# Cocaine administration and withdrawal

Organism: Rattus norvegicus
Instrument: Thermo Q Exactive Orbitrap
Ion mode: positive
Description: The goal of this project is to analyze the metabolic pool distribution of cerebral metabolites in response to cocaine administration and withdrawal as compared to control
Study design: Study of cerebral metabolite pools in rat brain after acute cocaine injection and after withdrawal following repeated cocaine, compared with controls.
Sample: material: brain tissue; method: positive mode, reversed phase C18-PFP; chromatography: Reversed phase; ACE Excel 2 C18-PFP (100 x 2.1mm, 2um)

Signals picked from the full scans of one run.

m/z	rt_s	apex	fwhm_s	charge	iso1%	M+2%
510.1	257	8.8e4	2	-	-	-
497.0	257	6.2e4	2	-	-	-
503.8	257	5.1e4	3	-	-	-
491.2	257	4.5e4	3	-	-	-
222.2	257	3.0e4	28	-	-	-
921.7	257	2.8e4	2	-	-	-
511.8	257	1.0e5	2	1	21	-
517.5	257	9.1e4	3	-	-	-
977.4	257	5.0e4	4	-	-	-
368.3	257	3.0e4	6	-	-	-
972.2	258	6.7e4	3	1	16	28
518.5	258	6.1e4	2	-	-	-
175.0	258	4.9e4	45	-	-	-
506.0	258	4.9e4	2	-	-	-
816.8	258	4.3e4	1	-	-	-
966.9	258	4.2e4	2	-	-	-
966.0	258	3.5e4	1	-	-	-
506.8	258	3.0e4	3	-	-	-
978.0	258	4.4e4	3	1	42	-
307.2	259	9.2e4	2	1	22	-
323.9	259	8.0e4	2	1	23	-
520.7	259	7.7e4	2	-	-	-
526.7	259	5.8e4	3	-	-	-
240.0	259	4.8e4	3	-	-	-
117.2	259	3.6e4	21	-	-	-
282.3	259	3.4e4	6	-	-	-
329.3	259	3.2e4	3	-	-	-
532.1	259	7.0e4	3	-	-	-
526.4	259	6.4e4	3	1	30	-
533.0	259	5.1e4	2	1	43	-
797.7	259	4.6e4	2	1	29	-
95.5	260	1.2e5	4	-	-	-
538.3	260	6.3e4	3	1	27	20
898.3	260	4.7e4	3	-	-	-
190.1	260	3.8e4	3	-	-	-
204.8	260	1.1e5	27	-	-	-
541.2	260	8.1e4	4	-	-	-
546.7	260	7.6e4	3	-	-	-
554.1	260	6.9e4	2	1	25	-
535.5	260	6.4e4	3	-	-	-
845.9	260	5.1e4	4	-	-	-
547.9	260	7.0e4	2	-	-	-
865.1	260	5.2e4	3	-	-	-
892.4	260	5.1e4	3	-	-	-
535.2	260	4.7e4	2	1	55	-
540.9	260	4.3e4	4	-	-	-
959.5	260	3.4e4	2	1	74	-
824.6	260	3.4e4	3	-	-	-
380.4	260	3.0e4	2	-	-	-
968.4	260	3.0e4	2	-	-	-
819.5	260	2.8e4	3	-	-	-
958.4	260	2.7e4	3	-	-	-
865.6	261	1.2e5	3	1	19	-
966.8	261	4.3e4	2	-	-	-
879.6	261	3.7e4	3	-	-	-
949.2	261	3.2e4	4	-	-	-
953.7	261	3.2e4	2	1	60	-
963.6	261	3.2e4	2	1	69	-
568.8	261	7.9e4	2	-	-	-
561.4	261	7.3e4	2	-	-	-
555.8	261	7.2e4	2	-	-	-
550.0	261	6.3e4	2	1	23	-
562.5	261	5.2e4	2	-	-	-
841.5	261	3.3e4	2	-	-	-
969.5	261	3.3e4	3	1	91	-
95.1	262	5.4e4	3	-	-	-
863.1	262	5.4e4	2	-	-	-
944.4	262	3.1e4	2	-	-	-
576.2	263	6.6e4	2	-	-	-
570.4	263	6.0e4	2	1	26	-
564.7	263	6.0e4	2	-	-	-
583.5	263	5.8e4	2	-	-	-
910.4	263	4.6e4	3	-	-	-
565.4	263	3.1e4	3	-	-	-
846.2	263	3.0e4	2	-	-	-
918.6	263	2.8e4	3	-	-	-
155.1	263	4.9e4	71	-	-	-
919.8	263	3.1e4	2	-	-	-
737.6	263	2.8e4	4	-	-	-
982.7	263	8.4e4	3	1	37	-
590.8	263	8.3e4	2	1	59	-
585.2	263	7.9e4	2	1	34	-
976.6	263	7.6e4	3	1	70	-
452.3	263	7.1e4	2	1	47	-
920.1	263	6.5e4	3	1	86	-
981.9	263	5.8e4	3	-	-	-
231.1	263	5.3e4	2	-	-	-
909.8	263	4.5e4	3	-	-	-
997.7	263	4.2e4	3	1	80	-
922.7	263	3.8e4	4	-	-	-
994.8	263	3.5e4	3	-	-	-
935.6	263	3.3e4	3	-	-	-
242.0	264	1.3e5	2	-	-	-
982.3	264	8.5e4	2	-	-	-
598.1	264	6.0e4	2	-	-	-
921.5	264	3.8e4	4	-	-	-
929.6	264	3.7e4	2	1	81	-
928.1	264	3.6e4	3	-	-	-
927.3	264	2.9e4	3	-	-	-
990.6	264	2.7e4	4	-	-	-
454.3	264	8.7e4	4	1	32	13
594.1	264	4.4e4	2	-	-	-
596.3	264	3.9e4	3	-	-	-
599.7	264	3.4e4	3	-	-	-
980.0	264	2.9e4	3	-	-	-
463.0	265	7.0e4	2	1	48	-
605.4	265	4.4e4	3	-	-	-
612.8	265	3.8e4	4	1	58	-
600.3	265	3.2e4	3	1	40	-
464.9	265	3.0e4	3	-	-	-
606.2	265	3.9e4	3	-	-	-
330.0	265	3.6e4	4	-	-	-
80.3	265	2.7e4	45	-	-	-
474.0	266	8.3e4	2	-	-	-
608.8	266	3.7e4	2	-	-	-
620.9	266	5.8e4	2	-	-	-
206.2	266	5.7e4	8	-	-	-
475.4	266	4.7e4	3	1	47	-
192.2	266	3.4e4	4	-	-	-
486.3	266	8.1e4	4	1	43	27
642.3	266	4.9e4	3	-	-	-
634.8	266	4.4e4	2	-	-	-
471.9	266	3.9e4	2	-	-	-
125.2	266	3.1e4	67	-	-	-
860.6	266	2.8e4	3	-	-	-
640.5	267	9.6e4	2	1	39	-
481.5	267	3.2e4	3	-	-	-
635.6	267	3.1e4	3	-	-	-
982.4	267	2.8e4	3	-	-	-
496.0	267	6.7e4	3	1	50	-
655.5	267	4.9e4	2	-	-	-
483.2	267	4.6e4	4	-	-	-
656.9	267	4.5e4	2	-	-	-
878.9	268	7.4e4	3	-	-	-
951.8	268	7.2e4	3	-	-	-
206.9	268	6.7e4	20	-	-	-
649.6	268	4.6e4	2	1	26	-
954.7	268	4.3e4	3	-	-	-
967.8	268	4.1e4	2	-	-	-
643.7	268	3.5e4	2	-	-	-
842.5	268	3.3e4	3	1	64	-
482.9	268	3.2e4	2	-	-	-
839.8	268	3.1e4	5	-	-	-
844.5	268	2.9e4	2	-	-	-
670.0	268	7.0e4	3	-	-	-
946.6	268	7.0e4	2	-	-	-
952.3	268	6.1e4	3	-	-	-
906.2	268	4.6e4	3	-	-	-
507.8	268	4.4e4	3	-	-	-
241.4	268	4.2e4	2	-	-	-
478.9	268	3.7e4	3	-	-	-
943.8	268	3.2e4	2	-	-	-
968.9	269	8.9e4	3	1	39	-
507.0	269	7.0e4	2	-	-	-
290.2	269	5.2e4	3	-	-	-
995.6	269	4.6e4	2	1	40	-
508.3	269	4.5e4	3	-	-	-
965.2	269	4.4e4	2	-	-	-
490.1	269	4.3e4	2	-	-	-
944.7	269	4.1e4	3	-	-	-
890.1	269	3.6e4	3	1	82	-
959.5	269	3.5e4	3	1	41	-
494.1	269	3.4e4	3	-	-	-
664.2	269	3.3e4	2	-	-	-
330.2	269	3.2e4	2	-	-	-
289.2	269	3.2e4	3	-	-	-
291.2	269	3.0e4	2	-	-	-
498.3	269	2.9e4	4	-	-	-
932.5	269	2.8e4	4	-	-	-
869.5	269	2.7e4	3	-	-	-
187.0	269	1.1e5	45	-	-	-
204.2	269	8.8e4	7	-	-	-
886.4	269	8.4e4	3	1	66	-
518.0	269	6.4e4	2	-	-	-
874.1	269	5.1e4	3	-	-	-
876.4	269	4.9e4	4	-	-	-
519.3	269	4.0e4	2	-	-	-
892.2	269	3.6e4	4	-	-	-
921.8	269	3.4e4	1	1	44	-
882.3	269	2.9e4	3	-	-	-
931.5	269	2.9e4	3	-	-	-
851.3	269	2.9e4	2	1	75	-
902.5	269	2.9e4	4	-	-	-
791.5	269	2.8e4	4	-	-	-
667.4	269	2.7e4	2	-	-	-
885.8	269	2.7e4	3	-	-	-
236.1	269	2.7e4	8	-	-	-
509.3	269	2.6e4	3	-	-	-
936.9	270	5.4e4	5	-	-	-
877.1	270	5.3e4	3	-	-	-
513.7	270	4.6e4	2	-	-	-
883.3	270	4.6e4	3	-	-	-
505.3	270	4.2e4	2	-	-	-
818.7	270	4.1e4	2	-	-	-
945.9	270	4.1e4	5	-	-	-
808.9	270	3.8e4	3	-	-	-
992.4	270	3.3e4	8	-	-	-
895.2	270	3.1e4	2	-	-	-
890.7	270	3.0e4	3	-	-	-
894.2	270	2.9e4	2	-	-	-
798.0	270	8.7e4	3	1	20	-
803.3	270	6.7e4	3	-	-	-
888.0	270	4.3e4	3	1	89	-
699.2	270	4.3e4	2	-	-	-
810.6	270	4.2e4	1	-	-	-
247.1	270	1.3e5	2	1	16	18
529.0	270	5.8e4	2	-	-	-
529.8	270	5.4e4	2	-	-	-
470.9	270	4.4e4	3	-	-	-
283.9	270	4.2e4	3	-	-	-
255.0	270	3.4e4	8	-	-	-
687.9	270	3.1e4	2	-	-	-
467.6	270	2.9e4	1	-	-	-
525.8	270	2.8e4	3	-	-	-
516.5	270	2.7e4	1	-	-	-
908.5	270	2.6e4	3	1	73	-
540.0	271	9.6e4	2	-	-	-
258.0	271	4.9e4	3	-	-	-
930.0	271	4.4e4	3	-	-	-
448.6	271	4.4e4	2	-	-	-
927.1	271	4.2e4	3	-	-	-
512.3	271	4.1e4	3	-	-	-
535.7	271	3.9e4	2	-	-	-
531.3	271	3.1e4	3	1	54	-
210.1	271	1.2e5	2	-	-	-
256.9	271	9.6e4	3	-	-	-
200.3	271	7.8e4	4	-	-	-
541.3	271	3.8e4	2	1	49	-
531.6	271	3.5e4	3	-	-	-
232.2	271	3.5e4	4	-	-	-
211.2	271	3.3e4	6	-	-	-
340.1	271	2.7e4	2	-	-	-
208.2	272	1.0e5	3	-	-	-
231.2	272	5.6e4	2	-	-	-
268.2	272	4.6e4	4	-	-	-
533.7	272	3.0e4	3	-	-	-
389.3	272	2.9e4	4	-	-	-
86.6	272	2.9e4	5	-	-	-
550.9	272	9.5e4	2	-	-	-
880.2	272	3.3e4	4	-	-	-
912.3	272	3.1e4	5	-	-	-
728.6	272	3.0e4	3	-	-	-
538.6	272	3.0e4	3	-	-	-
562.2	273	7.7e4	2	-	-	-
549.1	273	4.1e4	2	-	-	-
560.0	273	2.8e4	4	1	57	-
573.1	273	1.0e5	2	-	-	-
206.6	273	7.6e4	4	-	-	-
568.8	273	5.9e4	2	-	-	-
560.3	273	4.2e4	3	1	38	-
918.7	273	4.2e4	1	-	-	-
556.1	273	3.2e4	3	-	-	-
553.3	273	3.1e4	4	-	-	-
982.8	273	3.0e4	4	-	-	-
331.2	273	5.0e4	3	-	-	-
574.4	273	3.3e4	2	-	-	-
564.2	273	3.1e4	3	-	-	-
330.3	274	4.7e4	3	-	-	-
314.2	274	4.5e4	2	-	-	-
571.2	274	3.8e4	2	-	-	-
772.6	274	3.5e4	3	1	29	-
920.4	274	3.1e4	3	-	-	-
575.4	274	3.1e4	4	1	36	-
315.1	274	2.9e4	3	-	-	-
895.1	274	8.6e4	4	1	45	24
585.2	274	6.0e4	3	-	-	-
910.9	274	5.0e4	3	1	60	-
579.7	274	4.6e4	2	1	36	-
261.2	274	4.4e4	3	-	-	-
212.2	274	4.3e4	6	-	-	-
904.1	274	4.2e4	3	-	-	-
239.1	274	3.7e4	6	-	-	-
890.4	274	2.7e4	4	1	70	-
889.8	275	1.1e5	3	-	-	-
910.2	275	6.7e4	3	-	-	-
595.2	275	6.6e4	2	-	-	-
902.7	275	5.7e4	3	1	17	-
596.3	275	4.8e4	1	-	-	-
586.6	275	4.7e4	2	1	17	-
901.0	275	3.9e4	3	-	-	-
578.0	275	3.3e4	2	-	-	-
907.9	275	3.2e4	3	-	-	-
919.1	275	3.0e4	3	-	-	-
95.5	275	1.3e5	4	-	-	-
94.7	275	4.2e4	4	-	-	-
822.0	275	3.5e4	2	-	-	-
601.9	275	3.4e4	2	-	-	-
581.9	275	3.3e4	3	-	-	-
937.8	276	6.3e4	4	-	-	-
609.0	276	2.8e4	2	1	34	-
589.0	276	2.7e4	2	-	-	-
160.3	276	4.8e4	6	-	-	-
612.9	276	4.6e4	1	-	-	-
619.6	277	3.4e4	3	-	-	-
497.6	277	3.2e4	2	-	-	-
613.9	277	3.2e4	2	1	36	-
499.6	277	2.9e4	2	-	-	-
515.1	277	4.4e4	3	-	-	-
626.2	277	3.8e4	1	-	-	-
317.3	277	3.2e4	2	-	-	-
517.0	277	2.8e4	2	-	-	-
223.1	278	1.2e5	2	-	-	-
523.9	278	6.2e4	3	-	-	-
208.1	278	5.0e4	3	-	-	-
506.3	278	4.1e4	2	1	44	-
316.2	278	3.6e4	2	-	-	-
656.6	278	4.2e4	3	1	25	-
966.5	278	3.9e4	2	1	34	-
533.2	278	3.1e4	4	-	-	-
529.7	278	2.8e4	2	-	-	-
532.7	279	4.5e4	3	-	-	-
184.3	279	3.1e4	13	-	-	-
524.5	279	2.8e4	1	-	-	-
86.5	279	4.3e4	8	-	-	-
543.6	279	3.1e4	2	-	-	-
536.4	280	3.8e4	2	-	-	-
539.7	280	3.4e4	2	-	-	-
545.2	280	2.9e4	2	-	-	-
553.5	280	2.9e4	2	-	-	-
683.1	280	2.8e4	3	-	-	-
547.0	280	2.6e4	3	-	-	-
550.5	280	7.8e4	3	1	32	-
541.6	280	5.7e4	3	-	-	-
560.9	280	4.5e4	2	-	-	-
565.2	280	3.5e4	2	1	42	-
706.2	280	3.3e4	2	-	-	-
555.3	280	2.8e4	2	-	-	-
558.5	280	2.7e4	4	-	-	-
567.9	281	8.4e4	2	-	-	-
559.2	281	7.6e4	3	-	-	-
573.4	281	3.6e4	2	-	-	-
206.1	281	3.4e4	11	-	-	-
707.6	281	2.8e4	2	-	-	-
696.5	281	2.7e4	2	-	-	-
577.5	281	6.3e4	3	-	-	-
568.7	281	5.5e4	3	-	-	-
557.3	281	3.6e4	3	-	-	-
572.7	281	2.8e4	4	-	-	-
576.6	282	6.2e4	3	-	-	-
586.5	282	6.0e4	3	-	-	-
582.2	282	4.8e4	2	-	-	-
728.5	282	3.0e4	3	-	-	-
491.2	282	2.7e4	3	-	-	-
585.6	282	8.8e4	2	-	-	-
594.4	282	5.9e4	3	-	-	-
992.6	282	5.5e4	3	-	-	-
738.6	282	4.8e4	4	-	-	-
587.4	282	4.0e4	3	-	-	-
599.9	282	3.5e4	4	-	-	-
591.3	282	3.0e4	3	-	-	-
590.4	282	3.0e4	4	-	-	-
604.8	282	2.6e4	3	-	-	-
593.9	282	4.7e4	2	-	-	-
506.2	282	3.7e4	3	-	-	-
242.3	282	3.5e4	3	-	-	-
601.1	282	2.7e4	2	-	-	-
598.0	283	3.6e4	3	-	-	-
760.3	283	3.4e4	2	-	-	-
597.0	283	3.1e4	3	-	-	-
208.4	283	2.9e4	4	-	-	-
607.6	283	2.8e4	3	-	-	-
499.6	283	2.7e4	3	-	-	-
612.8	283	1.1e5	2	1	27	14
603.9	283	7.6e4	2	-	-	-
603.1	283	6.0e4	3	-	-	-
617.2	283	4.3e4	2	-	-	-
615.6	283	4.1e4	3	-	-	-
521.0	283	3.7e4	4	-	-	-
493.6	283	3.6e4	3	-	-	-
618.2	283	3.6e4	2	-	-	-
608.3	283	3.4e4	3	-	-	-
516.1	283	3.4e4	2	-	-	-
520.1	283	3.2e4	3	-	-	-
316.2	283	2.7e4	2	-	-	-
503.3	283	2.6e4	2	-	-	-
255.4	284	1.1e5	3	-	-	-
620.7	284	1.1e5	4	-	-	-
629.5	284	7.5e4	3	-	-	-
612.0	284	6.3e4	3	-	-	-
619.2	284	5.6e4	2	-	-	-
261.2	284	5.6e4	2	-	-	-
269.9	284	4.5e4	3	-	-	-
782.3	284	3.9e4	3	-	-	-
94.4	284	3.7e4	4	-	-	-
772.9	284	3.2e4	2	-	-	-
521.6	284	2.8e4	3	-	-	-
877.4	284	4.6e4	4	-	-	-
525.7	284	4.3e4	1	1	52	-
528.4	284	4.0e4	2	-	-	-
523.4	284	2.8e4	2	-	-	-
533.2	284	2.8e4	3	-	-	-
627.9	284	2.7e4	2	-	-	-
638.9	285	4.9e4	2	-	-	-
648.0	285	4.2e4	3	-	-	-
527.7	285	4.1e4	3	-	-	-
534.9	285	4.0e4	3	-	-	-
260.2	285	3.4e4	2	-	-	-
633.7	285	3.3e4	3	-	-	-
532.3	285	2.9e4	2	-	-	-
624.9	285	2.9e4	3	-	-	-
